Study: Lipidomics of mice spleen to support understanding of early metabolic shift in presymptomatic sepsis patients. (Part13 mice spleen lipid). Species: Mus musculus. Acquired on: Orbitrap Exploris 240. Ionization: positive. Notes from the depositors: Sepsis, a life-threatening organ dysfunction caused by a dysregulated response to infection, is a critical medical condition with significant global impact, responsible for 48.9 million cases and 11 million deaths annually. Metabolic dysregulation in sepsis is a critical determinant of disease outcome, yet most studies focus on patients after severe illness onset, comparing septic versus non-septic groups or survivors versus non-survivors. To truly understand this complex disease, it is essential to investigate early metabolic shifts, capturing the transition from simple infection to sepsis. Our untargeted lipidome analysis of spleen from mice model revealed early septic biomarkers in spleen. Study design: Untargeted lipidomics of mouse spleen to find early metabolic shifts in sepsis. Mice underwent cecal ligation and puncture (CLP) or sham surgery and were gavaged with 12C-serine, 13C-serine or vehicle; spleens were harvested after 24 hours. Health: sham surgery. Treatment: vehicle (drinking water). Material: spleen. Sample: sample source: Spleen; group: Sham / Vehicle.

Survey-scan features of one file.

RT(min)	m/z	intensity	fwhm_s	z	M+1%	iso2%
6.88	910.218	9.9e5	17	1	78	-
6.88	954.244	6.6e5	10	1	80	71
6.94	1164.138	4.1e5	7	1	111	97
6.97	760.201	1.0e6	7	1	68	54
6.97	680.481	6.8e5	7	1	43	13
6.98	1000.268	5.1e5	8	1	98	-
7.00	812.544	4.3e5	9	1	54	21
7.01	1042.278	4.2e5	11	1	104	94
7.02	986.216	9.5e5	13	1	96	91
7.03	854.569	4.2e5	9	1	49	16
7.06	858.526	1.1e6	9	1	56	18
7.08	686.219	2.0e6	10	1	70	49
7.08	874.492	6.3e5	9	1	51	15
7.09	729.591	1.6e6	8	1	45	11
7.14	599.572	5.2e5	8	1	51	-
7.14	548.466	4.6e5	6	1	31	-
7.16	526.483	8.3e5	7	1	37	-
7.16	766.573	7.8e5	13	1	64	-
7.16	758.277	5.5e5	7	-	-	-
7.17	816.506	3.8e5	8	1	51	-
7.18	667.177	2.9e6	7	-	-	-
7.18	800.322	2.5e6	7	1	75	56
7.18	785.286	8.3e5	5	-	-	-
7.18	429.089	8.1e5	6	1	36	22
7.18	355.070	6.5e5	8	1	33	-
7.18	445.120	5.0e5	8	1	42	-
7.18	609.326	4.9e5	7	1	45	-
7.18	793.246	4.7e5	7	1	58	-
7.18	625.298	3.6e5	8	-	-	-
7.19	668.178	2.3e6	6	1	62	33
7.19	786.311	2.1e6	7	1	67	54
7.19	745.191	9.6e5	6	-	-	-
7.19	765.192	8.5e5	7	1	73	55
7.19	746.190	8.5e5	8	-	-	-
7.19	771.274	6.6e5	6	-	-	-
7.19	427.252	4.0e5	8	-	-	-
7.19	790.300	3.4e5	5	-	-	-
7.20	836.199	9.8e5	12	-	-	-
7.20	359.029	6.6e5	6	1	35	-
7.21	760.200	3.3e6	7	1	77	63
7.21	790.248	1.8e6	7	1	64	68
7.21	864.232	6.7e5	6	1	78	57
7.21	940.231	5.4e5	4	1	66	-
7.21	759.279	4.3e5	6	-	-	-
7.21	299.062	4.2e5	9	-	-	-
7.21	816.264	3.8e5	7	-	-	-
7.21	970.259	3.4e5	7	1	71	-
7.22	837.198	9.2e5	8	1	82	48
7.22	818.277	3.9e5	12	3	169	-
7.22	752.538	3.7e5	4	-	-	-
7.24	628.194	4.1e5	41	-	-	-
7.24	819.610	4.0e5	7	-	-	-
7.24	931.527	3.9e5	5	-	-	-
7.25	912.206	6.2e5	5	1	92	66
7.25	454.462	5.5e5	6	-	-	-
7.25	968.263	4.8e5	6	1	86	-
7.25	910.217	4.3e5	4	-	-	-
7.26	754.536	2.7e6	18	1	43	19
7.26	925.515	1.1e6	8	1	54	-
7.27	909.545	2.4e6	8	1	51	-
7.27	932.624	6.5e5	9	-	-	-
7.27	738.508	6.3e5	7	1	59	-
7.28	840.626	6.2e5	10	-	-	-
7.28	911.221	4.6e5	6	-	-	-
7.28	884.614	4.4e5	6	-	-	-
7.28	854.044	3.7e5	4	-	-	-
7.29	742.577	1.1e6	10	-	-	-
7.30	787.586	4.5e5	10	-	-	-
7.31	203.086	1.5e6	8	-	-	-
7.31	410.762	1.4e6	8	2	51	-
7.31	793.557	1.2e6	6	2	126	-
7.31	841.624	7.8e5	9	-	-	-
7.31	934.514	5.9e5	9	-	-	-
7.31	1000.266	4.9e5	11	1	92	88
7.32	783.450	1.1e6	7	-	-	-
7.32	855.662	5.7e5	10	-	-	-
7.32	743.579	5.6e5	10	-	-	-
7.32	765.481	5.2e5	6	-	-	-
7.33	801.545	1.8e6	5	2	99	-
7.33	866.526	1.5e6	10	1	55	-
7.33	930.609	1.5e6	8	1	57	-
7.33	805.050	1.4e6	6	-	-	-
7.33	783.694	1.1e6	6	-	-	-
7.33	872.538	9.1e5	10	-	-	-
7.33	1218.327	8.7e5	5	2	127	-
7.33	1184.335	8.6e5	6	2	154	-
7.33	1192.327	8.1e5	6	2	111	-
7.33	941.545	6.3e5	10	-	-	-
7.33	835.536	5.3e5	8	-	-	-
7.33	227.449	3.7e5	9	-	-	-
7.34	762.531	1.2e6	9	1	60	-
7.34	1227.315	5.2e5	6	-	-	-
7.34	704.524	4.0e5	8	-	-	-
7.35	862.290	9.9e5	5	1	63	-
7.35	889.525	5.8e5	9	-	-	-
7.37	786.504	8.9e5	8	1	75	-
7.37	836.035	5.5e5	3	-	-	-
7.38	770.511	9.8e5	14	1	47	-
7.38	873.545	5.3e5	10	-	-	-
7.39	938.532	5.5e5	5	-	-	-
7.39	756.547	3.6e5	9	-	-	-
7.40	768.591	2.8e6	9	1	52	-
7.40	884.613	4.3e5	7	-	-	-
7.41	517.885	3.8e5	8	-	-	-
7.43	722.513	1.0e6	8	1	48	-
7.45	572.489	7.5e5	6	1	44	-
7.45	652.450	3.7e5	5	1	43	-
7.46	544.457	1.7e6	7	1	36	-
7.46	540.535	1.4e6	6	1	42	9
7.46	586.439	1.1e6	6	1	42	-
7.46	586.504	4.8e5	6	1	43	-
7.46	600.520	3.9e5	5	1	38	-
7.46	607.391	3.7e5	7	-	-	-
7.47	659.528	1.5e6	7	1	46	12
7.47	680.481	1.1e6	6	1	56	-
7.47	549.413	7.7e5	6	1	33	-
7.48	565.387	1.0e6	5	1	31	-
7.50	865.650	3.9e5	6	-	-	-
7.51	892.539	5.9e5	14	1	75	-
7.51	868.241	4.7e5	6	1	43	-
7.52	816.263	4.2e6	7	1	77	-
7.52	857.185	3.2e6	6	1	82	81
7.52	873.160	3.2e6	6	-	-	-
7.52	874.161	2.9e6	6	1	81	44
7.52	819.261	1.2e6	7	1	49	26
7.52	754.575	9.5e5	9	1	47	-
7.52	577.519	6.4e5	11	1	39	-
7.52	893.259	6.0e5	6	-	-	-
7.52	727.572	5.0e5	8	-	-	-
7.53	766.562	1.5e6	9	1	53	-
7.53	736.585	4.3e5	6	-	-	-
7.54	686.219	3.1e6	9	1	64	-
7.54	878.244	1.1e6	8	-	-	-
7.54	879.244	1.1e6	8	-	-	-
7.54	558.486	7.7e5	5	-	-	-
7.54	892.260	4.8e5	4	-	-	-
7.55	536.504	1.6e6	7	1	44	-
7.55	774.544	9.9e5	6	-	-	-
7.55	689.217	6.7e5	8	-	-	-
7.55	802.162	4.4e5	5	-	-	-
7.55	825.479	4.1e5	5	-	-	-
7.55	789.546	3.8e5	4	-	-	-
7.56	864.230	1.7e6	5	1	61	91
7.56	518.493	1.5e6	6	1	39	-
7.56	834.530	1.1e6	10	-	-	-
7.56	788.233	9.5e5	6	1	73	53
7.56	912.200	7.3e5	6	1	87	90
7.56	834.220	5.5e5	5	1	84	-
7.56	850.491	5.3e5	8	-	-	-
7.56	423.770	4.0e5	8	2	56	-
7.56	803.163	3.6e5	5	-	-	-
7.57	722.553	2.7e6	8	1	51	-
7.57	818.607	1.4e6	10	1	57	-
7.57	880.590	7.5e5	7	1	66	-
7.57	820.584	5.2e5	5	-	-	-
7.58	846.540	1.8e6	10	1	56	-
7.58	688.216	1.5e6	10	-	-	-
7.58	738.528	7.1e5	7	-	-	-
7.58	817.623	5.8e5	11	-	-	-
7.59	803.056	8.6e5	5	-	-	-
7.59	802.551	4.5e5	5	-	-	-
7.59	690.214	3.7e5	7	-	-	-
7.59	227.449	3.5e5	13	-	-	-
7.60	759.663	2.1e6	9	-	-	-
7.60	788.542	9.5e5	8	-	-	-
7.60	682.563	5.6e5	6	-	-	-
7.60	1481.125	5.4e5	3	-	-	-
7.60	838.513	3.7e5	10	-	-	-
7.61	848.544	1.3e6	10	1	56	-
7.61	917.544	6.8e5	9	-	-	-
7.61	816.557	6.2e5	7	-	-	-
7.61	835.527	6.1e5	9	-	-	-
7.61	1207.337	5.5e5	5	2	98	-
7.61	1159.338	5.0e5	7	2	124	-
7.63	1182.333	9.4e5	8	2	124	-
7.63	831.656	7.0e5	10	1	74	-
7.63	805.031	6.0e5	5	-	-	-
7.63	1190.822	3.9e5	5	2	102	-
7.64	759.501	2.0e6	5	-	-	-
7.64	720.552	1.8e6	8	1	37	-
7.64	769.556	1.3e6	5	2	100	-
7.64	398.762	1.0e6	9	2	53	-
7.64	1156.324	6.8e5	5	2	128	-
7.64	816.622	6.1e5	10	-	-	-
7.64	703.215	5.8e5	14	-	-	-
7.64	227.452	3.4e5	7	-	-	-
7.65	842.522	1.8e6	9	1	56	-
7.65	781.056	1.2e6	7	-	-	-
7.65	203.086	1.1e6	12	-	-	-
7.65	811.540	5.9e5	7	2	111	-
7.65	1148.337	5.8e5	6	2	179	-
7.65	725.166	5.1e5	4	-	-	-
7.65	686.181	5.1e5	7	-	-	-
7.65	986.221	4.3e5	8	-	-	-
7.65	1198.811	4.3e5	5	-	-	-
7.66	777.540	1.6e6	7	2	80	-
7.66	203.081	7.9e5	11	-	-	-
7.66	758.223	7.7e5	8	-	-	-
7.66	910.511	6.5e5	10	-	-	-
7.66	865.530	5.7e5	9	-	-	-
7.66	711.204	5.6e5	5	1	62	-
7.66	832.585	4.7e5	7	-	-	-
7.66	845.530	4.5e5	6	-	-	-
7.67	758.640	3.9e6	9	1	49	-
7.67	825.481	5.7e5	8	-	-	-
7.67	833.293	4.8e5	7	-	-	-
7.68	818.278	3.9e6	8	1	80	59
7.68	802.245	9.3e5	5	1	74	-
7.68	552.499	8.2e5	16	1	45	-
7.68	914.529	6.4e5	10	1	64	-
7.68	790.248	5.8e5	7	-	-	-
7.68	791.248	4.9e5	5	1	77	-
7.68	987.222	4.6e5	10	-	-	-
7.68	864.285	4.5e5	10	-	-	-
7.69	797.161	2.9e6	7	1	60	57
7.69	832.297	5.1e5	6	-	-	-
7.69	942.526	4.2e5	8	-	-	-
7.69	579.105	3.3e5	7	-	-	-
7.70	781.187	2.3e6	8	1	78	61
7.70	667.177	4.5e5	6	-	-	-
7.70	862.289	3.6e5	9	-	-	-
7.70	668.176	3.5e5	4	-	-	-
7.71	690.508	8.7e5	8	1	50	-
7.71	750.545	3.7e5	6	1	53	-
7.71	574.481	3.5e5	14	-	-	-
7.78	710.511	3.5e5	9	1	73	-
7.79	689.216	3.9e5	13	1	37	-
7.79	724.528	3.4e5	10	-	-	-
7.81	729.267	2.6e6	7	-	-	-
7.81	978.832	7.4e5	8	1	74	-
7.81	714.250	4.0e5	7	1	69	56
7.82	955.757	1.9e6	7	1	77	23
7.82	721.163	4.3e5	7	1	59	60
7.83	717.590	1.9e6	9	1	40	-
7.83	933.776	8.7e5	7	1	78	26
7.83	971.732	7.5e5	7	1	67	28
7.83	688.217	6.9e5	12	-	-	-
7.83	992.843	4.8e5	7	1	47	-
7.83	1006.862	4.5e5	7	1	70	-
7.84	728.266	3.7e6	7	-	-	-
7.84	730.265	1.9e6	7	1	41	20
7.84	686.219	1.5e6	11	-	-	-
7.84	950.802	1.4e6	7	1	69	22
7.84	742.282	7.9e5	9	1	68	-
7.86	593.158	9.8e5	7	1	51	34
7.86	895.277	7.4e5	8	1	69	38
7.86	821.588	6.4e5	8	1	28	-
7.86	968.257	5.2e5	8	1	93	-
7.86	940.227	5.0e5	8	1	76	77
7.86	810.525	4.7e5	8	-	-	-
7.86	857.186	4.1e5	8	-	-	-
7.86	868.539	3.9e5	13	1	67	-
7.87	880.261	1.4e6	9	1	85	70
7.87	908.293	1.2e6	8	1	89	80
7.88	894.276	6.7e5	9	-	-	-
7.88	816.594	4.1e5	11	1	57	-
7.88	873.161	3.9e5	9	1	82	90
7.89	852.230	3.7e6	7	1	71	60
7.89	856.583	1.4e6	7	1	56	22
7.89	820.585	1.2e6	8	-	-	-
7.89	912.198	1.1e6	7	1	91	68
7.89	836.197	4.8e5	7	-	-	-
7.89	858.185	3.3e5	7	1	80	-
7.90	822.541	1.7e6	7	1	46	18
7.90	762.504	1.6e6	7	1	43	16
7.90	816.550	1.1e6	7	1	45	16
7.90	778.473	4.6e5	8	1	44	-
7.90	824.473	3.6e5	7	-	-	-
7.91	872.556	4.4e5	6	-	-	-
7.91	774.545	4.2e5	11	1	61	-
7.91	1480.041	4.0e5	5	1	105	40
7.91	874.558	4.0e5	9	1	58	-
7.92	813.610	3.8e5	9	-	-	-
7.93	371.241	4.2e5	16	1	23	-
7.93	842.632	3.8e5	9	1	72	-
7.94	640.587	4.8e5	10	-	-	-
7.98	861.620	6.1e5	8	-	-	-
7.98	1164.136	5.7e5	6	-	-	-
7.98	748.529	4.3e5	5	-	-	-
8.00	760.202	1.3e6	11	-	-	-
8.00	761.201	1.1e6	13	-	-	-
8.00	795.602	6.2e5	3	-	-	-
8.01	860.616	1.4e6	12	-	-	-
8.01	1165.137	9.8e5	6	1	114	-
8.02	965.297	2.9e6	9	-	-	-
8.03	356.070	1.9e6	8	-	-	-
8.03	360.029	1.3e6	9	3	54	-
8.03	357.067	1.3e6	7	-	-	-
8.03	231.814	4.7e5	9	-	-	-
8.04	299.062	3.7e6	8	-	-	-
8.04	951.282	3.5e6	9	-	-	-
8.04	203.086	3.0e6	7	-	-	-
8.04	970.321	2.7e6	10	1	62	-
8.04	429.089	1.9e6	8	-	-	-
8.04	361.026	1.2e6	7	-	-	-
8.04	430.089	1.1e6	7	-	-	-
8.04	231.571	1.0e6	10	-	-	-
8.04	1220.198	9.0e5	4	1	121	107
8.04	793.555	8.3e5	4	-	-	-
8.04	975.282	8.3e5	7	-	-	-
8.04	269.978	7.2e5	8	-	-	-
8.04	301.059	6.6e5	10	-	-	-
8.04	978.280	6.6e5	3	-	-	-
8.05	815.214	3.9e6	9	-	-	-
8.05	816.214	3.8e6	8	1	59	42
8.05	938.287	2.5e6	8	1	78	65
8.05	834.224	1.7e6	9	1	75	-
8.05	308.026	1.6e6	8	-	-	-
8.05	654.125	1.5e6	8	-	-	-
8.05	950.284	1.2e6	7	-	-	-
8.05	655.123	1.2e6	7	-	-	-
8.05	909.247	1.1e6	9	-	-	-
8.05	341.018	8.3e5	7	-	-	-
8.05	231.563	8.0e5	7	-	-	-
8.05	519.139	7.1e5	7	-	-	-
8.05	248.059	7.0e5	7	-	-	-
8.05	223.064	6.7e5	11	-	-	-
8.05	1024.341	6.7e5	6	-	-	-
8.05	266.999	6.2e5	8	-	-	-
8.06	268.978	3.3e6	8	-	-	-
8.06	371.101	2.0e6	8	1	33	-
8.06	225.043	1.6e6	7	-	-	-
8.06	906.315	1.2e6	8	1	70	-
8.06	932.214	9.1e5	8	-	-	-
8.06	281.051	8.6e5	7	-	-	-
8.07	285.010	2.5e6	7	-	-	-
8.07	653.125	2.2e6	8	-	-	-
8.07	878.283	1.9e6	9	-	-	-
8.07	926.426	1.6e6	10	-	-	-
8.07	231.071	1.5e6	9	-	-	-
8.07	231.321	1.0e6	9	-	-	-
8.07	445.120	1.0e6	8	1	42	-
8.07	892.294	9.2e5	10	-	-	-
8.07	227.022	8.0e5	8	-	-	-
8.07	231.820	7.2e5	8	-	-	-
8.07	283.030	6.7e5	7	-	-	-
8.07	911.244	6.1e5	11	-	-	-
8.07	300.145	5.0e5	100	-	-	-
8.08	933.266	1.5e6	8	-	-	-
8.08	855.246	1.1e6	6	-	-	-
8.08	300.062	8.5e5	8	-	-	-
8.08	231.064	7.9e5	5	-	-	-
8.08	977.283	7.1e5	7	-	-	-
8.09	833.225	2.2e6	9	-	-	-
8.11	879.283	1.4e6	8	-	-	-
8.12	893.299	6.5e5	5	-	-	-
8.12	804.488	5.2e5	6	-	-	-
8.13	910.223	6.3e5	5	-	-	-
8.13	913.215	3.4e5	5	-	-	-
8.14	788.518	8.8e5	7	-	-	-
8.14	906.607	8.1e5	6	-	-	-
8.14	482.405	4.6e5	5	-	-	-
8.14	389.397	4.5e5	6	-	-	-
8.15	744.261	5.1e5	7	-	-	-
8.16	702.213	4.7e5	5	-	-	-
8.16	836.607	4.1e5	4	-	-	-
8.17	796.584	1.8e6	8	1	46	-
8.17	867.247	7.9e5	7	-	-	-
8.17	869.245	3.9e5	5	-	-	-
8.18	692.559	2.9e6	9	1	37	13
8.18	866.246	8.6e5	6	-	-	-
8.18	878.242	6.0e5	7	-	-	-
8.18	636.557	3.8e5	5	-	-	-
8.18	826.702	3.8e5	6	-	-	-
8.19	775.595	2.4e6	10	1	44	11
8.19	745.153	1.1e6	7	-	-	-
8.19	879.241	8.0e5	7	-	-	-
8.19	791.573	6.9e5	8	-	-	-
8.19	580.494	5.4e5	6	-	-	-
8.20	747.155	5.2e5	8	1	60	-
8.20	868.244	4.7e5	8	-	-	-
8.23	1168.135	6.7e5	9	1	52	-
8.23	840.588	6.6e5	10	1	62	-
8.23	762.199	3.4e5	7	1	44	-
8.25	738.505	5.1e5	9	-	-	-
8.25	647.458	4.7e5	8	1	48	-
8.26	792.552	1.3e6	10	1	51	16
8.26	1220.200	7.7e5	8	1	103	-
8.26	832.582	7.2e5	10	1	48	-
8.26	1193.168	5.1e5	3	1	89	-
8.26	1192.168	3.6e5	7	-	-	-
8.27	806.567	2.0e6	10	-	-	-
8.27	1164.137	1.2e6	10	1	108	102
8.27	781.230	4.1e5	8	-	-	-
8.29	788.557	1.2e6	8	1	57	-
8.29	986.220	5.4e5	14	1	71	59
8.30	741.195	2.4e6	9	1	68	60
8.30	804.265	2.1e6	8	1	72	61
8.30	807.571	1.1e6	10	-	-	-
8.30	818.278	1.0e6	10	-	-	-
8.30	1104.171	9.6e5	9	1	107	106
8.30	819.280	9.5e5	10	1	69	39
8.30	821.616	9.4e5	12	1	52	20
8.30	822.540	4.8e5	7	1	54	-
8.30	745.194	4.2e5	7	1	38	-
8.30	797.162	4.0e5	9	1	61	73
8.30	1496.049	3.6e5	7	1	97	58
8.30	1160.232	3.6e5	9	1	105	-
8.31	770.510	2.5e6	9	1	42	-
8.31	781.188	3.7e5	8	1	57	55
